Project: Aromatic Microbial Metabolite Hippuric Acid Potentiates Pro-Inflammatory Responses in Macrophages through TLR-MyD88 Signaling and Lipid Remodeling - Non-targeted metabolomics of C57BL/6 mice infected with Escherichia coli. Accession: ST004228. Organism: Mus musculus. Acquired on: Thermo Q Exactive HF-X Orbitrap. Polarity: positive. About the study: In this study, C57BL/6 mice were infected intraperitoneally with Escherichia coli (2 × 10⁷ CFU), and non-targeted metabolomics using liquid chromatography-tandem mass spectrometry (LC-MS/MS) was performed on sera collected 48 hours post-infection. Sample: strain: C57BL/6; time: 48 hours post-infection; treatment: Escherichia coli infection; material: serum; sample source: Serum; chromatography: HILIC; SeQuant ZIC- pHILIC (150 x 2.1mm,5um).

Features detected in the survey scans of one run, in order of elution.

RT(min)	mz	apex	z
7.92	161.1370	5.8e6	1
7.92	159.0517	3.4e6	-
7.92	59.0607	3.4e6	-
7.92	86.0603	2.3e6	-
7.92	148.0972	1.5e6	-
7.92	172.0674	8.5e5	-
7.92	156.0750	7.6e5	-
7.92	260.0746	4.5e5	-
7.92	212.0861	3.2e5	-
7.92	340.1257	2.8e5	-
7.92	103.0869	2.6e5	-
7.93	166.0537	5.8e6	1
7.93	212.0901	1.5e6	-
7.93	256.0820	1.4e6	1
7.93	274.1112	6.5e5	-
7.93	220.0821	5.9e5	-
7.93	137.0601	3.2e5	-
7.95	124.0397	1.1e6	-
7.95	219.0481	1.1e6	-
7.95	400.9992	3.9e5	-
7.95	392.1215	3.2e5	-
7.95	176.0784	2.9e5	-
7.97	159.0517	5.7e6	1
7.97	357.2137	9.1e5	-
7.97	153.0914	2.6e5	-
7.99	212.0902	1.5e6	-
7.99	90.0916	9.1e5	-
7.99	146.9807	6.0e5	-
7.99	323.0218	4.8e5	-
7.99	116.0458	3.8e5	-
7.99	361.1722	3.5e5	-
7.99	317.0958	3.1e5	-
7.99	198.9537	2.8e5	-
8.01	339.0777	6.6e5	-
8.01	197.0077	2.7e5	-
8.01	619.1868	2.7e5	-
8.01	104.0793	2.4e5	-
8.01	222.0602	2.4e5	-
8.03	114.0917	5.1e6	-
8.03	127.0505	3.3e6	-
8.03	282.1201	2.1e6	1
8.03	81.0450	7.6e5	-
8.03	64.7722	2.7e5	-
8.03	276.1195	2.6e5	-
8.03	105.0680	2.6e5	-
8.05	129.0662	2.1e6	-
8.05	334.1402	6.5e5	-
8.07	58.0655	2.5e6	-
8.07	205.0688	1.6e6	-
8.07	183.0869	5.4e5	-
8.07	246.1454	4.4e5	-
8.07	383.2182	2.6e5	-
8.07	105.0338	2.4e5	-
8.08	130.1594	3.0e6	-
8.08	195.1232	2.8e6	-
8.08	190.1190	1.9e6	1
8.08	719.2412	7.9e5	1
8.08	79.0215	2.7e5	-
8.10	229.1188	5.0e6	1
8.10	248.1133	3.9e6	1
8.10	204.1235	2.3e6	-
8.10	172.1336	2.3e6	-
8.10	419.1609	2.2e6	-
8.10	114.0665	1.6e6	-
8.10	198.0877	8.6e5	-
8.10	286.1402	7.3e5	-
8.10	112.0872	6.8e5	-
8.10	342.2029	4.6e5	-
8.10	158.0816	3.9e5	-
8.10	70.0654	3.8e5	-
8.10	384.1506	3.8e5	-
8.10	333.1694	3.6e5	-
8.10	197.0900	2.6e5	-
8.12	203.0530	1.9e6	-
8.12	144.9825	1.2e6	-
8.12	112.0760	4.5e5	-
8.12	629.2456	3.1e5	-
8.12	161.0965	2.7e5	-
8.14	365.1746	2.5e6	1
8.14	348.0696	3.6e5	-
8.14	121.0287	3.3e5	-
8.14	543.1840	2.7e5	-
8.16	332.0956	4.5e6	1
8.16	274.0926	4.2e6	1
8.16	105.0745	2.7e6	-
8.16	292.1031	2.3e6	1
8.16	413.1772	5.1e5	-
8.18	246.1089	4.5e5	-
8.18	322.1072	3.0e5	-
8.20	228.1084	5.6e5	-
8.20	314.0849	3.3e5	-
8.20	210.0980	2.6e5	-
8.22	198.0977	4.7e6	-
8.22	208.0643	1.1e6	-
8.22	132.0659	5.0e5	-
8.22	234.0977	3.6e5	-
8.22	212.1126	2.7e5	-
8.24	204.1236	4.8e6	-
8.24	122.0846	3.4e6	-
8.24	195.1232	3.3e6	-
